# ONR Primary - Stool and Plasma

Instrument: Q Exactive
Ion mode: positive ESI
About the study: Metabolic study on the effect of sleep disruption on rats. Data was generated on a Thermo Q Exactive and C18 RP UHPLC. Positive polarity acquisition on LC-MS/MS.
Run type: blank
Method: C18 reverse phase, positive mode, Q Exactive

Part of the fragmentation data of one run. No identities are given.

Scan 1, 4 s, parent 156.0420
strong (>30%): 72.938 113.964 131.974 156.042
medium (5-30%): 55.935 74.097 90.948 108.959 114.965 115.964 130.063
weak (<5%): 132.977

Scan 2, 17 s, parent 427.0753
strong (>30%): 201.007 219.017 261.028 279.038 321.048
medium (5-30%): 98.976 116.986 143.002 158.996 161.012 162.992 170.996 177.007 182.997 189.007 207.018 213.006 231.017 237.028 243.018 247.013 265.023 273.028 283.033 291.036 351.060 381.069 427.076

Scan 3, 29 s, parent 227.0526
strong (>30%): 167.070 227.053
medium (5-30%): 91.055 113.964 129.903 149.060 177.054 195.063 203.939 208.943 209.080
weak (<5%): 56.920 59.988

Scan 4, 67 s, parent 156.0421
strong (>30%): 72.938 90.948 113.964 131.974 156.042
medium (5-30%): 73.938 74.097 108.959 115.965 130.063 132.959 133.975
weak (<5%): 55.935 74.938 140.047

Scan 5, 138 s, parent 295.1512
strong (>30%): 295.151
medium (5-30%): 189.166 258.187

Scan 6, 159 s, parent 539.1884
strong (>30%): 175.036 539.188
weak (<5%): 176.040 494.221

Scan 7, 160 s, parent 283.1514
strong (>30%): 283.150
medium (5-30%): 98.960 195.047 251.070 265.141
weak (<5%): 55.997

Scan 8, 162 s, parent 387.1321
strong (>30%): 231.054 249.064
medium (5-30%): 213.043 254.069 387.133

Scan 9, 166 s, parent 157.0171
strong (>30%): 56.966 125.003 152.023
medium (5-30%): 97.008 106.992 113.964 115.964 133.974 143.017 157.017
weak (<5%): 74.938 132.959 142.078

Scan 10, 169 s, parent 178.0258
strong (>30%): 152.023
medium (5-30%): 91.055 119.049 143.018 145.028 149.060 161.028 178.026
weak (<5%): 117.034 131.085 172.952

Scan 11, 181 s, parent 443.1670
strong (>30%): 443.167
medium (5-30%): 259.086
weak (<5%): 50.919 68.930 85.959 117.036 122.096 241.075 277.095

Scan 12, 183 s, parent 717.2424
strong (>30%): 205.047 325.104
medium (5-30%): 92.013 140.068 175.037 226.893 234.740 284.999 288.320 294.087 326.110 415.134 453.117 585.205 624.346

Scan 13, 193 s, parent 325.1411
strong (>30%): 261.042
medium (5-30%): 62.014 67.039 72.877 81.071 194.826 279.054

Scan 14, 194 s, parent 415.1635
strong (>30%): 245.069 263.080
medium (5-30%): 227.059 415.163
weak (<5%): 246.073

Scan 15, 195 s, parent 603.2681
strong (>30%): 245.069 263.080 415.164
medium (5-30%): 227.058 246.073 416.165

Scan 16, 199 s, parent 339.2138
strong (>30%): 339.214
medium (5-30%): 137.059 299.057 307.095
weak (<5%): 74.963 86.114 131.049 131.150 161.858 162.067 173.884 177.055 279.100 281.046 301.014 337.410

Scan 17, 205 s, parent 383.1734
strong (>30%): 229.074 247.085
medium (5-30%): 211.063 252.091

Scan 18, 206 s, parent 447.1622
strong (>30%): 447.162
weak (<5%): 50.050 73.923 103.867 138.997 167.070 216.111 283.114

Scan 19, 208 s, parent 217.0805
strong (>30%): 217.082
medium (5-30%): 95.086 105.070 107.085 143.085 157.101 161.096 171.117 189.090 189.128 199.148
weak (<5%): 55.019 55.055 56.965 73.094 93.071 119.086 133.101 151.178 156.056 157.026 159.080 198.185 202.063 215.066

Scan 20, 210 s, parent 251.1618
strong (>30%): 229.075 247.085 251.162
medium (5-30%): 217.074 233.154
weak (<5%): 81.034 81.071 199.064 211.064

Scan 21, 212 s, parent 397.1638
strong (>30%): 137.060 213.091 273.112 397.169
medium (5-30%): 151.075 161.060 171.206 175.076 188.863 191.070 198.067 199.073 215.106 225.091 230.057 243.101 255.102 274.116 307.095 335.124 351.123 353.133 354.146 379.151

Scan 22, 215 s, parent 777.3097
strong (>30%): 159.042 175.037
medium (5-30%): 91.995 108.988 176.137 277.839 384.152 397.160

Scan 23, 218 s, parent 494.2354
strong (>30%): 332.183
medium (5-30%): 333.186 494.236

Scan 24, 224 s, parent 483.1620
strong (>30%): 483.162
medium (5-30%): 408.118
weak (<5%): 62.042 117.956 179.217 241.074 259.084 277.095 393.095 416.503

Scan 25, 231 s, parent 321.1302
strong (>30%): 321.133
medium (5-30%): 222.112 257.154 303.121
weak (<5%): 61.052 192.120 303.153

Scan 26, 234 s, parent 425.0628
strong (>30%): 230.055
medium (5-30%): 185.154 187.037 201.052 218.055 231.060 307.770 329.176
weak (<5%): 268.067 299.375

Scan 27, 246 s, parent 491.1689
strong (>30%): 121.029 353.138
medium (5-30%): 61.036 151.038 160.188 167.071 321.111
weak (<5%): 55.890

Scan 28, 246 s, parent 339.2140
strong (>30%): 339.214
medium (5-30%): 279.101 307.096
weak (<5%): 94.074 137.060 161.059 247.074 261.091 263.069 264.077 265.085 275.069 277.085 278.093 280.101 281.116 283.174 292.073 296.703 308.102 309.074 309.113 310.118 311.127 321.112 321.204 322.119 325.105

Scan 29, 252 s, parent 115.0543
strong (>30%): 72.938 90.948 115.054
medium (5-30%): 55.935 56.966 69.071 72.081 73.938 74.938 91.949 92.948 108.959
weak (<5%): 71.030 110.959

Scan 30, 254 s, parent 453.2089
strong (>30%): 291.156 453.205
medium (5-30%): 292.160
weak (<5%): 185.042
